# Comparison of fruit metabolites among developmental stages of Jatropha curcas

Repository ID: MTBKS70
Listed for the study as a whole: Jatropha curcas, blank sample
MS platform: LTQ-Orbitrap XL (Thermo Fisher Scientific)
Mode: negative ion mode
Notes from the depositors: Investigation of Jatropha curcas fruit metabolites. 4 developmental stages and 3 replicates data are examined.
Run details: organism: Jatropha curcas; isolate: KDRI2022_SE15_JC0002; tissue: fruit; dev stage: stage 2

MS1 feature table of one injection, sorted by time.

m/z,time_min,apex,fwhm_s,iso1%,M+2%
623.102,23.00,3.1e5,9,33,-
479.248,23.00,2.4e5,10,-,-
567.206,23.00,2.1e5,10,33,-
737.133,23.00,2.1e5,7,-,-
602.986,23.03,1.1e5,9,-,-
1131.323,23.03,1.1e5,15,-,-
905.009,23.05,3.5e5,10,46,-
1207.013,23.05,3.1e5,9,113,-
1056.011,23.05,2.3e5,9,112,-
1358.016,23.05,1.9e5,9,128,-
537.123,23.08,4.8e5,10,31,-
300.992,23.08,2.5e5,15,-,-
839.128,23.08,1.6e5,10,42,-
617.113,23.11,1.3e5,8,-,-
519.186,23.14,3.9e5,8,31,-
868.295,23.14,1.2e5,10,53,-
555.162,23.14,1.1e5,8,-,-
821.191,23.14,1.0e5,7,-,-
507.113,23.17,2.6e5,10,37,-
782.221,23.17,2.6e5,13,36,-
867.233,23.17,2.1e5,10,53,-
197.045,23.17,1.9e5,12,-,-
536.227,23.17,1.5e5,13,42,-
883.228,23.19,6.8e5,8,48,12
167.035,23.19,4.0e5,12,-,-
899.223,23.19,3.2e5,7,49,-
313.071,23.19,2.9e5,10,19,-
926.263,23.19,2.1e5,10,46,-
967.103,23.19,2.1e5,15,42,-
1137.089,23.19,1.8e5,12,48,-
1011.275,23.19,1.6e5,7,62,-
303.050,23.19,1.4e5,8,-,-
287.077,23.19,1.2e5,10,-,-
797.123,23.19,1.2e5,8,-,-
285.040,23.19,1.1e5,8,-,-
798.216,23.22,6.9e5,10,36,8
485.084,23.22,6.4e5,12,26,30
669.076,23.22,5.2e5,8,34,57
512.103,23.22,2.8e5,8,21,-
1079.119,23.22,2.5e5,10,43,-
539.056,23.22,2.4e5,10,38,-
613.131,23.22,1.1e5,8,-,-
393.176,23.28,7.8e5,10,22,-
567.207,23.28,1.3e5,8,-,-
217.108,23.30,3.1e5,9,-,-
1129.061,23.30,2.9e5,24,56,22
847.134,23.30,2.6e5,9,46,-
641.113,23.30,2.5e5,10,39,-
320.053,23.30,1.6e5,7,29,-
894.237,23.30,1.2e5,9,-,-
491.045,23.33,6.2e5,14,62,-
471.186,23.33,4.6e5,10,22,-
539.248,23.33,1.3e5,10,-,-
455.212,23.33,1.2e5,9,-,-
482.040,23.36,5.1e5,12,44,-
564.027,23.36,2.1e5,21,38,-
755.144,23.36,1.5e5,10,36,-
1161.087,23.39,8.3e5,14,51,22
580.040,23.39,5.0e5,14,56,-
1029.104,23.39,1.4e5,14,40,-
568.040,23.39,1.1e5,10,-,-
365.144,23.42,2.4e5,9,-,-
659.050,23.42,1.6e5,14,55,-
965.086,23.42,1.5e5,17,55,-
483.042,23.42,1.0e5,14,-,-
583.107,23.45,5.6e5,9,31,-
477.233,23.45,1.2e5,9,-,-
1103.082,23.48,1.8e5,12,56,-
629.113,23.48,1.1e5,9,-,-
1065.139,23.51,1.1e5,31,49,-
1047.129,23.54,1.6e5,42,-,-
519.206,23.54,1.1e5,11,-,-
377.180,23.57,5.4e5,11,19,-
361.092,23.57,2.6e5,9,-,-
739.149,23.57,1.5e5,11,37,-
225.064,23.57,1.5e5,16,-,-
225.057,23.57,1.1e5,39,-,-
452.047,23.60,1.1e5,14,50,-
617.112,23.63,1.6e5,9,-,-
619.237,23.63,1.5e5,14,25,-
523.253,23.63,1.4e5,7,-,-
391.139,23.63,1.4e5,9,-,-
539.055,23.65,1.4e5,9,-,-
183.029,23.68,7.6e5,25,-,-
755.144,23.68,3.4e5,9,40,-
355.102,23.68,1.1e5,12,-,-
643.055,23.71,5.6e5,11,35,-
171.066,23.74,1.9e5,11,-,-
659.123,23.74,1.3e5,7,-,-
447.092,23.77,8.1e5,9,21,-
475.217,23.77,1.6e5,11,-,-
720.315,23.77,1.2e5,9,-,-
565.191,23.77,1.2e5,9,-,-
471.186,23.80,4.9e5,11,26,-
601.154,23.80,3.5e5,11,37,-
573.123,23.80,2.4e5,9,24,-
407.183,23.80,1.0e5,7,-,-
631.092,23.83,4.7e5,14,33,8
920.114,23.83,1.4e5,16,-,-
473.165,23.86,8.2e5,9,26,-
409.207,23.86,5.5e5,9,17,-
758.315,23.86,3.0e5,9,37,-
445.183,23.86,1.9e5,9,-,-
629.175,23.86,1.6e5,9,-,-
497.165,23.89,2.6e5,9,-,-
279.090,23.89,1.4e5,9,-,-
391.139,23.89,1.1e5,9,-,-
451.040,23.95,9.4e5,18,44,-
460.045,23.95,4.1e5,16,61,-
509.222,23.95,1.2e5,9,-,-
1270.206,23.95,1.1e5,11,62,-
163.040,23.98,3.2e5,11,-,-
957.074,23.98,1.3e5,14,67,-
287.149,24.01,7.0e5,11,14,-
377.181,24.04,1.5e5,16,-,-
409.207,24.07,6.6e5,9,-,-
427.160,24.07,5.4e5,11,27,-
463.253,24.07,1.6e5,11,24,-
764.210,24.07,1.5e5,9,-,-
450.993,24.07,9.8e4,18,-,-
431.097,24.10,4.0e5,11,22,-
445.183,24.10,3.0e5,7,-,-
758.315,24.10,3.0e5,9,45,-
629.175,24.10,2.3e5,9,-,-
631.172,24.10,1.1e5,12,-,-
483.048,24.10,1.0e5,14,38,-
449.107,24.13,2.0e5,9,-,-
424.179,24.13,1.3e5,7,-,-
1161.087,24.16,7.4e5,11,54,28
580.040,24.16,4.9e5,12,-,-
625.269,24.16,2.7e5,12,39,-
617.113,24.19,7.7e5,9,27,-
443.155,24.19,3.2e5,9,-,-
754.124,24.22,5.1e5,9,34,8
671.087,24.22,2.9e5,9,22,-
684.148,24.22,2.0e5,11,32,-
398.035,24.22,1.8e5,18,-,-
257.139,24.22,1.4e5,7,-,-
419.191,24.24,5.7e5,9,21,-
373.186,24.24,3.7e5,7,-,-
477.233,24.24,1.3e5,12,-,-
527.188,24.24,1.0e5,9,-,-
480.024,24.27,1.7e5,14,49,-
1015.043,24.27,1.4e5,11,39,-
225.065,24.30,1.4e5,11,-,-
419.097,24.30,1.0e5,11,-,-
303.050,24.33,4.5e5,9,13,-
241.144,24.33,2.4e5,9,-,-
396.058,24.33,2.2e5,11,26,-
754.284,24.33,1.2e5,9,-,-
583.107,24.42,4.2e5,11,27,-
673.212,24.42,1.9e5,12,49,-
481.133,24.45,5.8e5,9,25,-
435.128,24.45,2.3e5,9,-,-
523.238,24.48,3.9e5,9,20,-
791.084,24.48,1.4e5,7,-,-
784.237,24.48,1.0e5,7,-,-
377.050,24.51,2.8e5,11,36,-
495.222,24.51,2.1e5,9,-,-
601.227,24.51,1.4e5,9,35,-
649.248,24.51,1.3e5,11,-,-
1161.087,24.54,9.0e5,21,53,21
1065.140,24.54,1.1e5,35,49,-
580.040,24.57,5.2e5,18,57,-
413.144,24.57,1.3e5,9,-,-
510.153,24.57,1.1e5,76,-,-
437.053,24.60,5.9e5,9,16,-
659.050,24.63,1.3e5,12,46,-
571.034,24.63,1.3e5,14,-,-
565.034,24.66,1.2e5,26,-,-
191.034,24.69,3.8e5,12,14,-
279.090,24.69,3.0e5,11,-,-
527.045,24.69,1.7e5,9,-,-
1131.076,24.69,1.5e5,19,64,23
612.127,24.69,1.3e5,14,25,-
219.029,24.72,2.9e5,11,-,-
371.134,24.72,1.8e5,9,-,-
655.279,24.72,1.0e5,9,-,-
639.336,24.72,1.0e5,12,-,-
279.123,24.75,4.4e5,11,15,-
481.219,24.75,2.3e5,21,-,-
433.112,24.77,6.6e5,9,23,-
453.055,24.77,6.3e5,7,42,-
325.128,24.77,3.5e5,9,20,-
149.045,24.77,2.0e5,729,-,-
479.118,24.77,1.7e5,9,-,-
181.087,24.77,1.4e5,12,-,-
339.217,24.80,8.2e5,11,16,-
397.076,24.80,7.6e5,11,19,-
907.118,24.80,1.1e5,11,-,-
451.040,24.83,2.7e5,11,54,-
523.238,24.83,2.5e5,11,29,-
347.170,24.83,1.9e5,11,-,-
555.149,24.83,1.8e5,9,-,-
572.064,24.83,1.5e5,206,-,-
796.331,24.83,1.1e5,14,43,-
431.097,24.86,2.9e5,9,-,-
401.021,24.86,2.1e5,368,-,-
384.078,24.89,2.6e5,341,-,-
266.964,24.92,3.2e5,60,-,-
